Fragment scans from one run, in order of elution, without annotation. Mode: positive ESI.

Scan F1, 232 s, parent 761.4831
peak_mz	abundance [%]
137.0604	2
163.1176	2
177.0881	5
179.1038	6
184.0740	6
185.0708	1
217.1553	10
219.1741	46
370.3185	7
413.2637	9
429.3841	2
508.2773	12
508.3080	2
526.2873	2
614.1555	2
614.1859	32
616.1752	5
632.3068	2
632.3394	10
688.3808	6
688.4097	6
701.3742	5
701.4195	13
717.3488	6
726.4283	9
743.5463	15
744.4366	11
761.4836	100

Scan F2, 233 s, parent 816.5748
peak_mz	abundance [%]
184.0729	11
185.0762	1
676.4448	1
716.4862	1
798.4381	1
798.5619	13
813.9358	1
816.5691	100

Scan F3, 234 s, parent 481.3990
peak_mz	abundance [%]
59.0637	3
88.1130	37
89.1170	24
101.1135	2
210.1317	6
256.9942	7
292.1870	3
293.1371	4
300.9883	3
323.2189	3
330.2735	13
380.2321	2
394.2128	4
394.2573	9
410.3522	3
413.2605	10
421.3133	5
421.3307	7
428.3539	7
445.4261	4
446.3532	6
446.3827	15
463.3979	5
464.2885	5
464.3284	5
464.3518	9
464.4175	5
481.3987	100

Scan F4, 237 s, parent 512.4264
peak_mz	abundance [%]
74.0983	10
85.1019	1
88.1135	5
89.0646	4
133.0834	6
135.1167	1
177.1129	4
217.0712	5
287.9665	2
317.3268	1
327.2027	24
327.2257	3
381.3367	7
403.3596	3
407.3566	3
417.3329	4
421.3727	3
435.3498	4
449.3603	1
452.3137	1
477.3405	4
477.3618	7
477.3985	1
477.4540	3
495.3711	34
495.4257	1
495.4492	3
512.4189	100

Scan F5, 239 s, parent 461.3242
peak_mz	abundance [%]
59.0622	1
88.1158	2
119.0900	2
183.1061	3
207.1772	1
291.1849	4
341.0004	3
365.3031	3
383.3174	10
401.3663	1
416.2161	6
417.3196	7
417.3388	17
419.3477	6
443.3829	2
461.3220	100

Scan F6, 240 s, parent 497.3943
peak_mz	abundance [%]
59.0656	22
88.0747	9
88.1131	20
184.0776	6
382.3329	5
415.2780	58
453.2686	25
497.3903	100

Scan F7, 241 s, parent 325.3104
peak_mz	abundance [%]
84.0828	11
88.1137	100
127.0873	9
139.0168	6
180.1746	26
196.1014	8
196.1418	6
198.1596	6
208.1717	45
220.9735	7
223.1058	13
223.1207	10
224.1073	24
224.1394	15
224.1742	6
238.1535	24
242.1788	9
266.1497	9
266.1804	10
280.1009	13
283.1397	16
283.1870	11
283.2096	7
289.2810	10
307.2263	7
307.2913	9
308.2573	9
308.2638	6

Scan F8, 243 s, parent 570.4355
peak_mz	abundance [%]
88.1161	1
89.0584	1
119.0862	1
133.0659	3
133.0834	2
177.0909	38
180.1058	1
227.1985	1
245.2184	1
255.2354	3
263.2392	2
371.2097	11
385.2103	4
413.2645	2
418.3317	1
471.4291	1
471.4597	1
489.4660	9
507.4640	1
507.4910	2
511.2952	1
517.4595	9
535.4698	6
552.4193	1
553.4132	3
553.4305	1
553.4764	8
570.4340	100

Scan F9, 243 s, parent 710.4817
peak_mz	abundance [%]
59.0637	20
100.1101	13
119.0875	36
133.0648	34
189.1738	10
235.1547	11
237.1636	33
279.1261	12
307.1201	30
320.1584	26
320.1786	10
320.2190	10
397.2029	49
530.1470	13
531.2845	90
625.4139	59
650.1219	79
650.1559	63
650.3635	90
650.3906	23
665.3406	50
665.3595	63
666.4194	43
693.1063	14
693.3293	14
693.3791	100
693.4222	24
693.5059	10

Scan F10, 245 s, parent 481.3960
peak_mz	abundance [%]
59.0647	14
88.1131	100
89.1176	50
90.1222	9
154.0582	7
165.0849	8
177.0915	16
239.1631	9
294.2145	8
295.2194	15
303.2321	8
323.2079	9
327.2857	11
355.3224	35
393.3087	10
393.3380	13
398.2112	10
413.2484	7
413.2707	54
418.3720	15
420.3540	13
421.3449	16
421.3625	48
463.3073	23
463.3331	8
463.3715	36
464.2290	8
464.2632	8

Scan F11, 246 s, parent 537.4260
peak_mz	abundance [%]
59.0633	17
88.1139	1
123.0880	1
129.0517	1
385.2930	2
450.2679	2
477.2834	1
502.3996	1
537.4227	100

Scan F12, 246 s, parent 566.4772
peak_mz	abundance [%]
88.1139	23
135.1196	2
147.1151	2
161.1322	3
175.1444	1
180.0872	1
233.2262	1
241.1905	1
243.2027	1
257.2232	1
259.2371	1
273.2556	1
279.1922	1
285.2543	1
287.2709	3
369.3503	100
461.3734	1
479.3802	2
531.4356	2
531.4764	2
566.4714	78

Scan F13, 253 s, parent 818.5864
peak_mz	abundance [%]
184.0727	15
427.2693	1
635.4564	1
759.4650	1
783.5217	1
800.5773	25
801.5334	1
818.5864	100

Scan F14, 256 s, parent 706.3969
peak_mz	abundance [%]
88.1135	20
184.0715	3
453.3560	1
616.1573	1
619.3568	1
621.4241	6
646.1101	1
646.1326	1
646.1785	13
646.4277	2
648.5238	3
653.4677	1
660.1332	1
662.3226	1
675.2747	1
689.3961	2
689.4775	3
706.3976	100

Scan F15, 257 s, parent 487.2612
peak_mz	abundance [%]
83.0487	3
88.1158	2
89.1164	1
97.0774	2
119.0843	3
128.0603	1
133.0669	2
147.0803	1
147.1201	2
159.0249	2
165.0358	1
171.1174	5
211.0525	5
215.0797	3
297.1247	1
319.1375	2
322.9527	1
323.1753	4
339.0469	2
353.1871	33
413.2695	1
487.2599	100

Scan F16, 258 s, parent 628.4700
peak_mz	abundance [%]
88.1125	1
119.0871	7
133.0661	1
135.0800	3
177.0913	23
197.2327	1
223.0642	2
238.1568	3
238.1936	1
281.1375	1
331.2878	1
331.3025	1
341.0260	1
355.0751	2
355.2201	3
371.0937	3
415.2147	1
415.2342	2
438.3312	1
453.3839	1
477.3465	1
477.3660	1
481.3797	1
580.8560	1
593.4861	1
611.4309	55
611.5153	1
628.4778	100

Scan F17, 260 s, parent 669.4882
peak_mz	abundance [%]
59.0628	2
279.0977	1
363.1754	1
413.2626	1
486.4282	10
607.4034	1
610.4203	18
616.1619	1
616.1834	1
669.4882	100

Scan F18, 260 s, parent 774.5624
peak_mz	abundance [%]
184.0729	19
185.0767	1
756.5521	64
774.5598	100

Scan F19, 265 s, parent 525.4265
peak_mz	abundance [%]
58.0705	3
59.0645	19
87.0833	1
88.1150	2
89.1151	2
116.1046	4
133.0876	4
184.0785	1
261.1067	3
356.2303	7
356.7447	3
384.3684	7
413.2690	4
420.3358	14
430.3688	7
430.3870	2
465.3273	6
490.3939	43
490.4357	36
507.3483	4
508.3041	6
508.4951	2
525.4270	100

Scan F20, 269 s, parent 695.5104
peak_mz	abundance [%]
512.4439	18
579.5339	1
580.5345	7
636.4363	26
693.2927	1
695.5073	100

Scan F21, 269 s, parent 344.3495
peak_mz	abundance [%]
77.0408	1
88.1137	4
89.0605	2
98.9855	6
152.0559	1
152.0645	3
153.0695	3
174.9913	6
215.0224	4
228.0893	2
229.0976	2
233.0301	2
251.0004	4
251.0475	4
257.1832	1
261.1436	1
285.2777	1
326.2890	1
327.0082	16
327.0788	77
327.1917	2
327.2077	5
344.3510	100

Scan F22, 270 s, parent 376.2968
peak_mz	abundance [%]
88.1139	1
180.1097	3
210.1256	3
256.9665	3
260.1615	5
267.2719	5
317.1665	5
341.2991	12
341.3114	4
359.3157	1
376.2970	100

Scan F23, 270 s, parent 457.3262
peak_mz	abundance [%]
59.0637	2
88.1141	1
155.0274	2
173.0441	2
285.1728	3
375.9879	1
397.2874	23
457.3273	100

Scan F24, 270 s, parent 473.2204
peak_mz	abundance [%]
57.0732	1
117.0103	1
147.0206	12
147.1167	4
159.0201	2
165.0314	4
210.9917	3
225.0688	1
229.0019	4
305.0326	5
361.0967	11
387.1489	1
413.2695	1
417.1591	100
473.2224	48

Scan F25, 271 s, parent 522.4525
peak_mz	abundance [%]
85.0279	5
86.0978	3
88.1137	36
102.1258	5
132.1405	54
165.0921	3
184.0788	7
427.3655	31
435.2781	7
445.3665	42
487.3724	100
487.4279	18
505.4293	22
505.4592	7

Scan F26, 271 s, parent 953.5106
peak_mz	abundance [%]
616.1765	100
639.1521	2
893.4412	2
897.2415	18
953.5132	31

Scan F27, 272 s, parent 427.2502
peak_mz	abundance [%]
88.1127	1
164.9844	12
179.0016	21
192.9793	1
194.9966	2
219.0267	1
247.0659	11
261.0800	5
263.0630	1
329.1452	1
410.3980	2
427.2542	100

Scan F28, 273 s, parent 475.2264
peak_mz	abundance [%]
57.0743	1
147.0208	7
147.1179	2
148.0242	2
148.1207	2
149.0270	2
165.0314	2
166.0356	2
167.0361	1
210.9912	2
215.1435	2
223.0529	3
229.0029	2
230.0055	1
231.0043	2
271.2065	3
279.1139	5
305.0392	4
306.0384	2
307.0388	2
335.1765	8
361.0975	6
362.1016	4
363.1005	7
417.1583	17
418.1611	30
419.1641	100
475.2270	67

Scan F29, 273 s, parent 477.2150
peak_mz	abundance [%]
57.0735	3
147.0206	2
147.1173	3
159.0797	4
187.1114	1
193.0416	3
197.1325	1
205.0414	3
213.1642	5
215.1431	15
223.0520	22
241.0625	2
243.1755	6
271.2061	24
277.1378	1
279.1152	37
281.1293	2
287.0221	2
297.1252	2
305.0345	21
335.1778	67
343.0869	2
361.0969	50
417.1592	100
477.2182	8

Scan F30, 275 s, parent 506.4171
peak_mz	abundance [%]
88.1132	100
116.1463	4
147.0215	5
175.0157	2
200.9360	2
241.0713	2
321.0336	22
335.1699	9
377.0904	48
418.1675	4
433.1550	45
453.2216	2
471.2195	3
489.2173	48
506.4196	91

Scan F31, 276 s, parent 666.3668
peak_mz	abundance [%]
223.0529	2
271.2081	2
279.1157	2
335.1767	2
433.1547	3
453.1258	3
509.1837	12
565.2479	9
621.3100	100
666.3686	95

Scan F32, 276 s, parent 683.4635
peak_mz	abundance [%]
59.0639	1
223.0521	1
224.0580	1
271.2052	1
272.2138	1
279.1144	1
280.1180	1
335.1784	1
337.1788	2
454.1248	2
455.1239	2
500.4439	3
509.1880	2
510.1852	7
511.1905	11
566.2482	5
567.2504	11
621.3073	3
622.3152	18
623.3154	100
624.4323	6
683.4719	48

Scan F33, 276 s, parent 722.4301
peak_mz	abundance [%]
60.0848	1
101.1086	2
102.1292	30
509.1823	2
565.2437	1
621.3085	21
722.4257	100

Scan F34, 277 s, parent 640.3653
peak_mz	abundance [%]
223.0518	3
224.0558	2
225.0584	1
271.2065	2
272.2099	2
273.2143	2
279.1148	2
280.1184	3
281.1222	2
335.1781	2
336.1819	4
337.1846	3
453.1226	2
454.1264	4
455.1287	6
509.1844	3
510.1891	14
511.1913	24
566.2512	7
567.2544	25
622.3127	5
623.3149	100

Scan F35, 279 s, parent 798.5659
peak_mz	abundance [%]
184.0733	23
780.5497	55
798.5611	100

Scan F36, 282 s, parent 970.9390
peak_mz	abundance [%]
184.0741	1
271.2075	2
305.9491	2
335.1835	2
348.3288	2
349.3173	2
350.3428	51
351.0274	2
351.2059	2
453.1181	3
509.1837	7
565.2521	13
566.2534	1
621.3099	100
622.3105	10
638.3348	26
639.3433	2
643.2932	5
660.3921	8
660.8928	12
667.1887	2
683.1882	2
683.2274	23
684.2203	2
867.2257	1
927.2122	3
927.2675	6
970.9377	22

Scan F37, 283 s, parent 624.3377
peak_mz	abundance [%]
216.1458	3
223.0533	10
224.0567	11
225.0590	7
271.2066	4
272.2108	8
273.2129	7
274.2160	3
279.1176	7
280.1188	9
281.1220	9
282.1245	4
335.1791	5
336.1815	12
337.1840	10
338.1855	6
398.0620	3
399.0688	4
435.1637	5
436.1630	3
454.1259	7
455.1300	21
456.1315	21
510.1868	12
511.1911	64
512.1954	100
567.2556	25
568.2567	88

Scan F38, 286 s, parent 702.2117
peak_mz	abundance [%]
147.0658	1
149.0444	2
184.0738	28
207.0325	4
221.0858	2
223.0632	11
266.9998	9
268.9814	2
281.0529	16
297.0819	7
315.0963	3
341.0188	24
355.0707	47
371.1011	51
415.0317	1
429.0882	41
445.1181	34
463.1200	1
503.1038	2
519.1404	2
643.2947	10
644.2949	29
667.1830	13
667.4916	1
685.1917	1
685.2236	2
685.5381	1
702.2126	100

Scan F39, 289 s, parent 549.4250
peak_mz	abundance [%]
59.0638	4
88.1139	3
119.0852	6
133.0638	3
159.1127	6
160.9901	3
204.9827	9
273.1120	6
317.1042	31
335.1189	5
377.1241	5
377.1410	8
377.4016	6
379.3235	3
395.3999	7
462.2834	5
462.3839	3
466.2527	4
467.3555	5
489.2533	100
491.2951	10
504.3571	4
507.2554	7
508.3322	4
514.4253	4
531.4123	5
532.2750	24
532.3433	4

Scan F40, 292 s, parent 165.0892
peak_mz	abundance [%]
65.0452	1
77.0421	10
91.0560	4
95.0941	4
104.9940	3
107.0485	8
109.0975	1
119.0827	4
119.0989	7
122.0689	11
123.0940	10
137.0973	23
147.0843	3
165.0918	100

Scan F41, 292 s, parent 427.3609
peak_mz	abundance [%]
59.0641	2
69.0723	6
88.1137	4
97.1003	2
101.1084	2
109.1019	2
137.0943	3
152.0780	2
159.1146	2
165.0908	53
177.0939	7
191.1117	8
192.1102	4
196.1105	2
205.1225	9
221.1574	3
252.1618	3
280.1932	6
289.2176	6
289.2248	3
340.1873	3
345.2746	8
357.2786	3
399.3593	8
410.3170	8
410.3408	43
410.3986	2
427.3581	100

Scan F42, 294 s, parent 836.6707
peak_mz	abundance [%]
165.0914	82
179.1041	2
184.0753	3
205.1240	3
212.1287	2
347.2913	1
413.2732	2
414.2670	3
428.0017	1
429.3727	100
446.3963	14
625.4048	1
739.5411	2
773.5250	1
780.4305	2
818.5645	5
818.5861	2
818.6239	2
819.5323	1
836.6763	82

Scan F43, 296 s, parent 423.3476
peak_mz	abundance [%]
71.0903	19
85.1042	25
121.1001	19
151.0741	54
163.0741	34
165.0924	78
173.0963	24
177.0921	74
179.1088	27
187.1489	18
191.1099	28
195.1057	36
205.1181	37
217.1551	25
223.1295	20
243.1696	21
251.1623	37
279.1967	47
289.2170	26
293.2037	22
307.2236	54
321.2476	55
335.2579	46
355.3108	38
373.3115	71
391.3175	100
405.3465	39
405.3694	19

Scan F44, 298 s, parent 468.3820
peak_mz	abundance [%]
88.1091	1
88.1170	3
89.0689	1
107.0700	1
133.0804	2
133.0923	7
283.1758	41
303.2390	3
331.3126	10
408.3731	1
427.3388	4
427.3548	7
433.4016	7
451.3572	19
451.4008	2
451.4257	8
451.4470	10
451.4667	2
468.3800	100

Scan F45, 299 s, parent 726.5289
peak_mz	abundance [%]
74.0971	4
88.1136	18
184.0747	100
185.0750	18
336.1406	7
514.4500	12
638.4534	45
644.3003	7
667.4256	15
685.2158	13
685.2375	19
697.5284	75
697.5660	12

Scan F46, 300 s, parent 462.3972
peak_mz	abundance [%]
151.0755	8
153.0526	4
154.0565	2
165.0932	6
167.0708	15
177.0968	2
183.0637	1
217.1156	3
233.1442	6
341.0114	7
341.0237	11
360.2003	7
417.3681	7
420.3563	2
427.3472	13
427.3665	12
429.0780	14
444.3824	46
445.1102	25
445.2445	2
445.3553	24
445.3823	6
462.3930	100

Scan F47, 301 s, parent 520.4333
peak_mz	abundance [%]
71.0895	3
88.1141	100
89.0598	1
100.1143	2
102.1296	11
129.1072	6
171.1105	3
177.1015	3
177.1127	3
184.0727	5
240.2412	4
263.2085	1
359.1791	5
385.2895	13
391.2005	15
433.1735	2
447.2705	14
502.4708	4
503.3186	8
503.3412	4
503.4167	11
520.4334	82

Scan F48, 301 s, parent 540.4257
peak_mz	abundance [%]
125.1361	3
241.2092	7
327.2080	11
355.0729	6
357.0723	28
480.3626	10
496.3047	7
505.4635	3
523.4154	10
540.4235	100

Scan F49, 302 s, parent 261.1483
peak_mz	abundance [%]
54.9967	11
98.9770	100
99.9736	12
99.9824	8
139.9997	18
141.0038	18
141.0424	50
142.0644	9
159.0022	24
177.0646	21
201.0616	43
219.1228	11
220.0640	11
261.1516	19

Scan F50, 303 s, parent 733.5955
peak_mz	abundance [%]
184.0732	28
657.5312	1
675.5421	100
733.5937	14

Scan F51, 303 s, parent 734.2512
peak_mz	abundance [%]
184.0733	25
185.0755	3
557.1599	2
616.1762	88
674.2285	18
675.5441	17
676.5437	100
734.2551	7

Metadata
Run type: pooled QC
Method: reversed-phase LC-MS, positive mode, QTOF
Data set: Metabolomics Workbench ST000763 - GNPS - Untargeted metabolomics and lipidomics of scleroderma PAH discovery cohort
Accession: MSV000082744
